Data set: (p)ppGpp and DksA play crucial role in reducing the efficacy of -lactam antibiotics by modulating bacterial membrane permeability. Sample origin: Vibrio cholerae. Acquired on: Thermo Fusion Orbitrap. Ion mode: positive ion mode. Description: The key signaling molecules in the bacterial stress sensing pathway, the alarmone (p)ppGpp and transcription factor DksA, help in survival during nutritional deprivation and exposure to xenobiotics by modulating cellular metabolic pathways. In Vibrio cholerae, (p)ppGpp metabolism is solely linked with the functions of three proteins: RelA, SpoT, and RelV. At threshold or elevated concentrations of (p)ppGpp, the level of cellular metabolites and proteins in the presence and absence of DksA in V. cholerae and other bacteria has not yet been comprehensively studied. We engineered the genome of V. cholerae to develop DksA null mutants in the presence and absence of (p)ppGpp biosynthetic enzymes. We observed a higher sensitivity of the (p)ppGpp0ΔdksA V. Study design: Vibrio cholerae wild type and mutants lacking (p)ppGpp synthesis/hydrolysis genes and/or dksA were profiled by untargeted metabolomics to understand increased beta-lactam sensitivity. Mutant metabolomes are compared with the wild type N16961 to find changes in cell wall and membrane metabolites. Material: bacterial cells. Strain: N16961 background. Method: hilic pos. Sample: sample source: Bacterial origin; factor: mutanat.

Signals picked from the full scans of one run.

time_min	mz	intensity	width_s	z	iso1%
5.00	151.0489	6.6e3	18	-	-
5.00	287.1065	6.4e3	16	-	-
5.00	553.3690	6.3e3	48	-	-
5.00	381.0170	6.0e3	21	-	-
5.00	399.9828	5.9e3	19	-	-
5.00	551.9701	5.0e3	11	-	-
5.00	282.2793	4.9e3	28	-	-
5.03	435.9408	2.6e4	27	-	-
5.03	828.9414	1.9e4	21	1	30
5.03	194.9456	1.9e4	14	-	-
5.03	382.0108	1.7e4	25	-	-
5.03	812.9676	1.3e4	21	-	-
5.03	288.1918	1.2e4	7	-	-
5.03	515.9933	1.0e4	14	-	-
5.03	232.9016	9.5e3	18	-	-
5.03	478.0376	9.4e3	14	-	-
5.03	886.8999	7.7e3	21	-	-
5.03	814.9649	7.6e3	19	-	-
5.03	434.9470	7.3e3	23	-	-
5.03	202.1438	5.7e3	16	-	-
5.03	328.0629	4.9e3	23	-	-
5.03	133.1083	4.8e3	14	-	-
5.06	545.8500	2.8e4	11	-	-
5.06	529.8759	2.4e4	11	-	-
5.06	184.1332	1.8e4	7	-	-
5.06	527.8787	1.8e4	12	-	-
5.06	417.9694	1.5e4	25	-	-
5.06	469.9201	1.3e4	35	-	-
5.06	531.8732	1.2e4	11	-	-
5.06	453.9462	1.1e4	32	-	-
5.06	547.8474	1.1e4	28	-	-
5.06	184.1445	9.0e3	14	-	-
5.06	507.8759	8.6e3	27	-	-
5.06	419.9669	8.3e3	11	-	-
5.06	216.9276	8.1e3	9	-	-
5.06	500.0194	7.6e3	11	-	-
5.06	290.8603	7.4e3	7	-	-
5.06	268.8784	6.7e3	7	-	-
5.08	276.1555	2.5e4	9	-	-
5.08	243.1830	1.4e4	11	-	-
5.08	619.7828	1.3e4	11	-	-
5.08	247.1652	1.2e4	7	-	-
5.08	621.7799	1.2e4	9	-	-
5.08	603.8088	1.2e4	9	-	-
5.08	407.9184	8.9e3	7	-	-
5.08	601.8113	7.5e3	9	-	-
5.08	605.8056	7.5e3	14	-	-
5.08	146.1176	7.4e3	12	-	-
5.08	306.8341	7.3e3	7	-	-
5.08	679.7384	7.3e3	12	-	-
5.08	480.3088	6.9e3	12	-	-
5.08	677.7413	6.6e3	7	-	-
5.08	693.7152	6.4e3	11	-	-
5.08	183.1128	5.4e3	18	-	-
5.08	502.2438	5.2e3	12	-	-
5.08	394.1974	5.1e3	11	-	-
5.11	314.2075	7.3e4	9	1	13
5.11	204.0867	2.5e4	5	-	-
5.11	309.2466	5.0e3	39	-	-
5.14	167.0815	2.2e4	23	-	-
5.14	338.1477	1.5e4	18	-	-
5.14	546.5092	1.1e4	29	-	-
5.14	618.4443	1.0e4	27	-	-
5.14	320.2878	9.2e3	176	-	-
5.14	297.2174	8.1e3	103	-	-
5.14	100.1122	7.8e3	45	-	-
5.14	290.2690	6.6e3	153	-	-
5.14	490.5480	5.2e3	14	-	-
5.17	167.1179	6.0e4	11	1	8
5.17	416.2149	1.6e4	21	-	-
5.17	564.9277	1.2e4	14	-	-
5.17	822.6694	1.2e4	11	-	-
5.17	226.1550	1.1e4	16	-	-
5.17	792.7905	1.0e4	16	-	-
5.17	303.1664	9.8e3	16	-	-
5.17	799.7429	8.8e3	12	-	-
5.17	192.1747	8.1e3	37	-	-
5.17	782.8078	7.6e3	16	-	-
5.17	203.0811	7.5e3	57	-	-
5.17	331.1977	5.4e3	23	-	-
5.17	362.9741	5.2e3	25	-	-
5.20	302.1962	6.4e4	7	-	-
5.20	314.0638	4.7e4	9	-	-
5.20	291.0701	4.6e4	9	-	-
5.20	754.9259	4.5e4	7	-	-
5.20	112.0507	4.2e4	12	-	-
5.20	775.8551	4.0e4	7	-	-
5.20	733.9965	3.8e4	14	-	-
5.20	731.9995	3.6e4	14	-	-
5.20	175.0017	3.5e4	7	-	-
5.20	752.9286	3.5e4	9	-	-
5.20	756.9231	3.5e4	11	-	-
5.20	115.0867	3.4e4	9	-	-
5.20	327.1413	3.4e4	7	-	-
5.20	434.3127	3.2e4	20	-	-
5.20	735.9937	3.1e4	14	-	-
5.20	244.0928	3.1e4	12	-	-
5.20	773.8579	3.0e4	11	-	-
5.20	777.8523	2.8e4	16	-	-
5.20	394.2816	2.8e4	9	1	25
